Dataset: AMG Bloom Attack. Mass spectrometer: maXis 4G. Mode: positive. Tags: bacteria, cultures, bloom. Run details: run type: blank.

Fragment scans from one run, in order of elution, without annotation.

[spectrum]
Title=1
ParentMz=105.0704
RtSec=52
Ion m/z      height
105.0697     100.0
105.1797     8.1

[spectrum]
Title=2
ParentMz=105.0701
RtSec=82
Ion m/z      height
79.0542      15.5
105.0708     100.0

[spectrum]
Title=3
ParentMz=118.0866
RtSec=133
Ion m/z      height
74.9493      11.7
105.0388     10.9
118.0865     100.0

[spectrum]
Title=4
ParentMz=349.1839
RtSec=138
Ion m/z      height
132.9272     8.8
168.9716     9.7
195.9836     9.4
238.0200     7.8
242.0065     10.3
266.9203     7.5
273.1292     8.1
305.1098     11.9
310.2213     9.4
349.1853     100.0

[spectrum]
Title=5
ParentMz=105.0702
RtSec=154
Ion m/z      height
103.0550     18.5
105.0704     100.0

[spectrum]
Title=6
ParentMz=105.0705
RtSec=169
Ion m/z      height
95.0517      11.0
105.0712     100.0

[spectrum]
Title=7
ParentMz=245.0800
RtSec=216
Ion m/z      height
89.0807      7.8
120.0813     21.0
125.0717     7.6
154.0741     6.5
165.0099     10.7
172.9888     7.1
180.0174     9.7
197.1185     7.6
209.9528     7.1
245.0801     100.0

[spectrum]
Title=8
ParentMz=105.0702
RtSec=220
Ion m/z      height
79.0569      20.8
103.0418     11.9
105.0720     100.0

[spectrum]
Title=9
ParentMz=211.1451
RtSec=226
Ion m/z      height
86.0962      6.0
98.0618      7.3
114.0972     11.4
155.1547     5.7
165.1033     9.2
177.1148     12.4
181.9499     5.5
183.1443     5.5
197.1311     6.2
211.1472     100.0

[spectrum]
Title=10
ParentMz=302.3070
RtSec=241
Ion m/z      height
84.9626      6.7
88.0678      9.7
94.9473      6.0
106.0891     10.3
206.1550     7.9
255.2089     5.8
278.9470     5.0
284.0175     5.6
288.0320     5.2
302.3082     100.0

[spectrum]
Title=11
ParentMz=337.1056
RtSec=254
Ion m/z      height
125.0300     9.7
135.0947     11.6
154.9366     9.7
205.0919     9.7
276.2166     10.1
301.0289     13.0
313.9302     12.6
331.1175     17.7
335.2138     12.3
337.1063     100.0

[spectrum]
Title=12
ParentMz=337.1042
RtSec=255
Ion m/z      height
74.9254      11.4
154.9572     12.1
164.9204     8.7
224.9373     9.7
228.9057     11.7
280.9843     9.4
296.9832     9.4
313.0977     19.5
331.1208     22.8
337.1077     100.0

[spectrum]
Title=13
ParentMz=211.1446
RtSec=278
Ion m/z      height
86.0971      8.8
102.9451     3.7
144.9614     4.1
149.0137     4.4
153.0634     7.8
154.0772     12.2
171.0700     9.5
186.9703     3.4
195.1141     5.1
211.1461     100.0

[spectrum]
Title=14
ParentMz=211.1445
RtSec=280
Ion m/z      height
86.0956      23.1
97.9986      8.5
98.0624      10.1
115.0982     8.0
128.0919     4.8
154.0761     12.4
183.1427     5.5
183.1666     5.3
193.0034     4.8
211.1463     100.0

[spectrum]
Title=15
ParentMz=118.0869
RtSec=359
Ion m/z      height
75.9346      4.2
76.9322      11.2
92.9488      9.6
94.9447      24.2
97.0098      7.0
112.9531     6.7
118.0877     100.0

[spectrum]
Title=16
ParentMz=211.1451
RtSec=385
Ion m/z      height
86.0983      20.5
167.9954     6.0
168.0792     6.3
168.1366     7.8
183.1498     8.4
186.9903     6.6
204.9639     6.6
208.9396     8.1
211.1466     100.0

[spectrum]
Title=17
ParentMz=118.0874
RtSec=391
Ion m/z      height
76.9334      25.9
94.9453      18.6
116.0142     6.2
118.0876     100.0

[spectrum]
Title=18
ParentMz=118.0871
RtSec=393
Ion m/z      height
74.9393      7.2
76.9338      24.2
94.9449      12.3
103.9523     6.7
112.9510     7.4
118.0876     100.0

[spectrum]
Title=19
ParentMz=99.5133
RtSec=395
Ion m/z      height
74.9845      12.1
88.0033      21.4
97.0098      100.0
98.0066      29.0

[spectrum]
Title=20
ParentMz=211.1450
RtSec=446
Ion m/z      height
86.0962      16.5
98.0604      12.0
114.0870     6.9
167.1140     4.9
183.1206     3.7
183.1474     4.3
184.1566     3.9
194.0582     4.3
211.1464     100.0

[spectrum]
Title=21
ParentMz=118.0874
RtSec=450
Ion m/z      height
76.9307      6.2
93.9493      5.1
94.9463      11.0
97.0131      7.5
112.9575     5.6
118.0883     100.0

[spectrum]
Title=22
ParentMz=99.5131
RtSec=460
Ion m/z      height
88.0081      12.3
97.0115      100.0
97.1251      12.0
98.0085      9.4

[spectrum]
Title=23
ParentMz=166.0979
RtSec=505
Ion m/z      height
107.0730     11.7
124.0881     75.8
125.0931     9.8
126.0769     8.2
148.0858     29.7
149.0701     7.0
166.0950     100.0

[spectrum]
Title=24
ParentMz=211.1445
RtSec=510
Ion m/z      height
86.0980      27.7
109.0756     4.8
152.1019     4.1
154.1223     4.8
155.1608     7.1
169.0989     5.9
171.0918     5.3
181.1311     3.3
211.1463     100.0

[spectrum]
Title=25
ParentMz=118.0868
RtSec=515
Ion m/z      height
116.9530     7.1
117.0493     7.9
118.0848     100.0

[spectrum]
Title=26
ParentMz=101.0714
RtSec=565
Ion m/z      height
99.6391      4.7
101.0707     100.0

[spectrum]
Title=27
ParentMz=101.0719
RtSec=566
Ion m/z      height
100.0502     13.4
100.1112     8.6
101.0717     100.0

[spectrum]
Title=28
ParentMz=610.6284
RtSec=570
Ion m/z      height
281.2931     18.1
282.2800     63.1
283.2821     10.7
299.3068     9.3
309.3316     13.5
310.3120     61.0
311.3159     12.2
327.3385     14.9
565.5689     100.0
566.5721     42.4

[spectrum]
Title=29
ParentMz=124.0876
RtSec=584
Ion m/z      height
83.0628      5.0
124.0875     100.0

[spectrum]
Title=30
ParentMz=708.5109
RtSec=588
Ion m/z      height
327.0793     24.8
383.1414     15.1
439.2045     34.9
495.2673     57.6
496.2693     16.9
551.3286     15.1
607.3913     25.0
608.3917     9.9
663.4556     100.0
664.4579     31.8

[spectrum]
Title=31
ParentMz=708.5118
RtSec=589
Ion m/z      height
327.0793     24.7
383.1402     13.6
439.2062     35.6
495.2679     59.5
496.2707     15.1
551.3292     13.8
607.3927     21.6
608.3942     13.5
663.4537     100.0
664.4590     44.9

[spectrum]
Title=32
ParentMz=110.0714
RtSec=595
Ion m/z      height
106.0165     15.3
110.0723     100.0

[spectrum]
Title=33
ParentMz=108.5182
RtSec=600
Ion m/z      height
78.9999      11.8
87.0028      22.3
88.0041      26.9
95.9514      6.7
96.0093      39.8
97.0105      58.1
98.0128      8.1
104.9682     4.6
105.0151     10.2
106.0149     100.0

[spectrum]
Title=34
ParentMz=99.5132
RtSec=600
Ion m/z      height
74.9381      2.8
75.9254      2.9
83.9970      2.2
87.0030      6.7
87.9559      3.3
88.0054      34.1
88.9999      2.9
96.0093      2.6
97.0103      100.0
98.0068      8.5

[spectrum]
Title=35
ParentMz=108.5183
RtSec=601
Ion m/z      height
74.9394      3.0
74.9977      3.3
79.0014      3.1
86.0071      7.4
87.0047      87.9
95.0118      12.4
96.0099      100.0
97.0099      21.3
105.0145     15.7
106.0161     34.7

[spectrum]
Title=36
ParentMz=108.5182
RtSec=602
Ion m/z      height
78.0000      6.7
86.0072      9.0
87.0045      92.0
90.9422      3.3
95.0117      8.2
96.0100      100.0
97.0104      19.3
98.0152      4.6
105.0157     31.8
106.0159     9.3

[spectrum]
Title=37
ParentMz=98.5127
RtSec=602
Ion m/z      height
74.9463      4.6
78.9979      6.4
86.0076      4.0
87.0052      100.0
88.0054      19.3
90.9463      6.6
93.0049      5.9
95.0003      6.2
96.0117      70.5
97.0096      41.7

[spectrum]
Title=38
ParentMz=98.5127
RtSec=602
Ion m/z      height
78.0005      3.6
87.0049      57.6
87.0604      1.8
88.0027      6.0
88.0244      4.9
90.9254      1.8
90.9490      3.2
93.0084      1.8
96.0096      100.0
97.0100      16.5

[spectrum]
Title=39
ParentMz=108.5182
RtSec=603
Ion m/z      height
77.9952      3.1
86.0060      7.9
87.0052      84.1
95.0110      11.1
96.0103      100.0
96.0518      3.5
97.0077      4.4
99.0134      11.1
99.9494      8.2
105.0127     12.0

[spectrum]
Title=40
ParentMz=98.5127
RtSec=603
Ion m/z      height
78.0013      4.9
86.0068      4.3
87.0049      100.0
88.0059      5.5
88.0238      1.9
88.9999      1.9
90.9466      3.3
95.0092      5.4
96.0098      95.7
97.0091      8.0

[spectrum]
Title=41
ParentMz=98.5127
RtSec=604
Ion m/z      height
77.9992      5.2
85.9898      1.2
86.0080      3.1
86.9303      1.7
87.0049      79.0
88.0040      1.5
90.9478      5.7
91.9167      2.1
95.0115      5.2
96.0096      100.0

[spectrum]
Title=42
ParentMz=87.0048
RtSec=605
Ion m/z      height
86.0066      30.1
86.5045      14.6
86.5936      19.4
86.9574      30.1
87.0057      100.0

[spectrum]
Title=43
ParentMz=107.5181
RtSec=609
Ion m/z      height
78.0030      19.5
86.0087      43.4
87.0045      51.6
88.9339      9.1
95.0122      84.6
95.0571      12.2
96.0096      100.0
98.0139      10.0
104.0162     38.5

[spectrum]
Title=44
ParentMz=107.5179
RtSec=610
Ion m/z      height
78.0005      12.8
86.0062      74.5
87.0038      50.8
92.0296      9.1
93.0213      6.4
95.0123      100.0
96.0107      24.7
99.0155      6.8
104.0130     14.5
105.0160     21.3

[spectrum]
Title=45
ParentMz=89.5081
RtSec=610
Ion m/z      height
77.9973      1.7
86.0064      1.1
87.0052      100.0
88.0038      1.3

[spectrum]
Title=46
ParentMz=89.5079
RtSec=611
Ion m/z      height
77.9993      4.0
83.9987      1.1
86.0052      3.5
87.0048      100.0

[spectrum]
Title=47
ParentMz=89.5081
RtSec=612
Ion m/z      height
77.9990      5.1
86.0069      4.6
86.9670      1.2
87.0049      100.0

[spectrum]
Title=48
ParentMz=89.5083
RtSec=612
Ion m/z      height
77.9986      5.3
86.0084      4.5
87.0047      100.0
87.0510      1.9
87.0776      1.4
88.0068      2.0

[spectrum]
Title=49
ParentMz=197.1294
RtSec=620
Ion m/z      height
117.9381     7.4
140.9544     10.8
146.9731     7.9
150.9689     10.2
167.9610     8.3
167.9817     8.1
169.1372     19.9
174.9796     14.0
177.9606     8.8
197.1303     100.0

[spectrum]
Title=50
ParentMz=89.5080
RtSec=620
Ion m/z      height
77.9984      3.4
84.0040      1.8
85.9900      2.0
86.0043      3.3
86.9242      2.7
87.0046      100.0
87.9987      2.2

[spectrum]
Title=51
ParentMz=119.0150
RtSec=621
Ion m/z      height
83.9327      59.2
87.0097      68.5
95.9499      50.0
96.0084      100.0
97.0161      46.3
98.0073      63.0
99.0652      40.7
100.9274     55.5
113.9657     81.4
114.9298     55.5

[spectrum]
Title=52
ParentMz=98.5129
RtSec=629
Ion m/z      height
77.9997      9.8
87.0038      100.0
90.9489      35.9
96.0096      85.7

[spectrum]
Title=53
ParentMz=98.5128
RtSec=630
Ion m/z      height
86.0054      8.1
87.0055      100.0
90.9515      6.0
94.9911      6.5
95.0145      6.8
96.0087      82.8

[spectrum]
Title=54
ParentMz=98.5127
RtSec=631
Ion m/z      height
78.0020      26.1
87.0057      100.0
90.9485      7.1
96.0080      66.1
97.0091      11.3

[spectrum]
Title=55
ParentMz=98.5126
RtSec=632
Ion m/z      height
78.0028      17.5
86.0049      11.7
87.0046      78.5
90.9496      24.5
96.0103      100.0
96.0569      5.1

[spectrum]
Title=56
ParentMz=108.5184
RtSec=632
Ion m/z      height
78.0006      4.0
79.0500      4.6
86.0037      4.6
87.0050      100.0
95.0115      7.4
96.0093      68.8
97.0101      5.8
99.0148      7.4
104.0187     3.8
105.0137     21.3

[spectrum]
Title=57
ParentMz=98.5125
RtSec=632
Ion m/z      height
86.0103      10.0
87.0039      100.0
90.9487      10.3
95.0092      10.7
96.0100      94.7
97.0111      20.7

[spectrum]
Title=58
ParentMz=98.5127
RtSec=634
Ion m/z      height
86.0064      8.6
87.0038      46.6
88.0058      8.3
96.0105      100.0

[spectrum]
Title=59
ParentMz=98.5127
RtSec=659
Ion m/z      height
86.0059      15.5
87.0047      49.8
93.5068      8.9
96.0085      100.0
96.5114      11.8

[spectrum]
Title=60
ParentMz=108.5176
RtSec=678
Ion m/z      height
86.0066      28.4
87.0038      89.9
87.0393      13.8
95.0138      9.0
96.0099      100.0
98.0171      9.0
99.9498      8.0

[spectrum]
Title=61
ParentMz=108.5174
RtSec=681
Ion m/z      height
77.9988      15.5
85.9855      16.7
86.0081      35.7
87.0057      100.0
95.0133      15.5
96.0101      25.6
97.0129      21.4
98.0154      7.7
105.0089     17.9

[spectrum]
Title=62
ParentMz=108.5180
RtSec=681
Ion m/z      height
77.9934      9.0
86.0068      10.8
86.0678      2.9
87.0054      59.6
95.0122      6.7
96.0102      100.0
100.9406     6.1
105.0014     4.3
105.0236     5.8
106.9441     5.8

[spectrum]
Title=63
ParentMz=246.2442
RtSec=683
Ion m/z      height
121.0866     8.7
124.0923     26.7
135.9722     9.3
137.9904     11.7
142.9554     8.3
148.0881     12.3
151.9975     10.0
228.2339     16.0
235.2890     8.3
246.2455     100.0

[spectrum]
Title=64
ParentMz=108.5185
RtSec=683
Ion m/z      height
78.0002      9.3
82.9936      6.4
87.0041      100.0
90.9064      4.3
93.0569      4.6
95.0106      9.5
96.0105      63.8
98.0166      5.4
99.9469      4.3
105.0143     11.2

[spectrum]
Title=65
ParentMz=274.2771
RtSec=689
Ion m/z      height
116.9738     14.6
126.9694     7.0
154.0718     10.9
173.8701     6.0
208.9258     7.9
255.2490     6.6
255.2791     8.3
270.8980     10.6
271.7373     7.0
274.2776     100.0

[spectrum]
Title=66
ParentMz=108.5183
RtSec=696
Ion m/z      height
76.9366      5.1
87.0047      100.0
95.9375      4.8
96.0091      40.3
96.0807      2.6
97.9962      3.7
99.9501      7.8
100.9357     5.8
105.0076     4.3
106.0131     4.1

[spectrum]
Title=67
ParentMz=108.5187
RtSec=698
Ion m/z      height
86.0050      8.7
87.0043      59.2
95.0132      17.7
95.9750      12.0
96.0103      100.0
99.0154      9.7
100.0139     9.7

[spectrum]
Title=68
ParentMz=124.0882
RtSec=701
Ion m/z      height
83.0635      5.2
90.9482      10.8
124.0890     100.0

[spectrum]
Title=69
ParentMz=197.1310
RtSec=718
Ion m/z      height
98.0626      8.2
99.0666      9.4
114.9844     10.9
117.9363     8.6
136.0738     12.4
141.1456     13.1
152.9822     11.6
154.0730     9.0
169.1249     9.4
197.1279     100.0

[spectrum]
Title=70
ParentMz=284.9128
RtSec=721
Ion m/z      height
115.9650     23.7
148.9586     19.2
210.8882     21.7
233.8979     69.2
243.8904     28.3
246.9068     19.7
251.8648     19.7
261.8977     23.7
267.9087     19.7
279.9085     100.0

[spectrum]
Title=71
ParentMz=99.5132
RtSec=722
Ion m/z      height
79.0011      7.8
87.0052      13.6
88.0034      40.7
92.9307      4.5
97.0105      100.0
97.0817      6.7
98.0097      21.9

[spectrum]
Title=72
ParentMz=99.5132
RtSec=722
Ion m/z      height
79.0042      11.5
80.9319      5.3
80.9981      4.5
88.0058      63.7
92.9468      4.3
96.0038      6.8
97.0106      100.0
97.9999      5.3

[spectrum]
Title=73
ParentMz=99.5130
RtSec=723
Ion m/z      height
77.9998      7.7
84.0040      5.6
87.0051      5.1
88.0053      30.2
89.0037      7.0
94.0454      2.8
96.0116      8.1
97.0096      100.0
98.0091      31.5

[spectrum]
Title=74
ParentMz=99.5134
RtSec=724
Ion m/z      height
74.9378      2.6
88.0061      33.8
89.9991      3.6
92.9494      11.5
94.9451      3.0
97.0109      100.0
98.0076      12.2

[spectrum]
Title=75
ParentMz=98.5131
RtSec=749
Ion m/z      height
87.0061      59.4
96.0107      100.0

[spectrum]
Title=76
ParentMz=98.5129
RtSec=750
Ion m/z      height
86.9504      6.6
87.0046      100.0
87.0380      6.6
88.0029      4.8
88.0221      2.4
95.0159      5.5
96.0103      68.5

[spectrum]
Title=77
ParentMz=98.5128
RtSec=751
Ion m/z      height
78.0033      10.6
86.0121      5.2
87.0044      67.1
88.0780      5.9
90.9423      14.3
95.0135      14.6
96.0099      100.0
97.0112      10.1

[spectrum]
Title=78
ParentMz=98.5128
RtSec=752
Ion m/z      height
78.0005      3.3
83.0860      2.2
87.0045      55.5
87.1113      1.7
90.9518      10.0
94.9896      2.5
95.0111      9.8
96.0098      100.0
96.0645      3.5

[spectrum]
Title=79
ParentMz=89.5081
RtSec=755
Ion m/z      height
77.9995      11.6
86.0070      6.2
87.0043      100.0
87.0591      1.4

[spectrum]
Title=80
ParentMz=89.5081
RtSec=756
Ion m/z      height
77.0037      4.2
87.0048      100.0
87.0267      3.6

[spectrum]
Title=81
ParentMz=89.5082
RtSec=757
Ion m/z      height
78.0004      11.0
86.0066      2.9
87.0047      100.0

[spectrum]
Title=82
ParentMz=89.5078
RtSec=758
Ion m/z      height
77.9980      3.3
82.9960      3.0
86.0084      3.3
86.9393      2.2
87.0050      100.0
87.0476      3.5
87.0596      3.5
87.0730      3.7
87.1148      2.1

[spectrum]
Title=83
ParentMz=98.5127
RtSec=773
Ion m/z      height
78.0029      17.1
87.0056      70.2
87.0583      8.7
90.9479      13.0
95.0122      19.4
96.0102      100.0

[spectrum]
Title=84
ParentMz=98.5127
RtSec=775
Ion m/z      height
86.0039      8.1
87.0047      100.0
88.0050      7.3
88.0242      8.1
90.9349      5.2
96.0100      26.2

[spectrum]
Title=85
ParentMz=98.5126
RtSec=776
Ion m/z      height
87.0054      100.0
87.0259      7.5
87.0782      7.5
90.9492      17.3
96.0098      29.2
96.1098      4.6

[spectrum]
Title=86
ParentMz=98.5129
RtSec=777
Ion m/z      height
77.9983      15.7
87.0046      57.6
95.0122      20.3
96.0109      100.0
97.0049      19.2
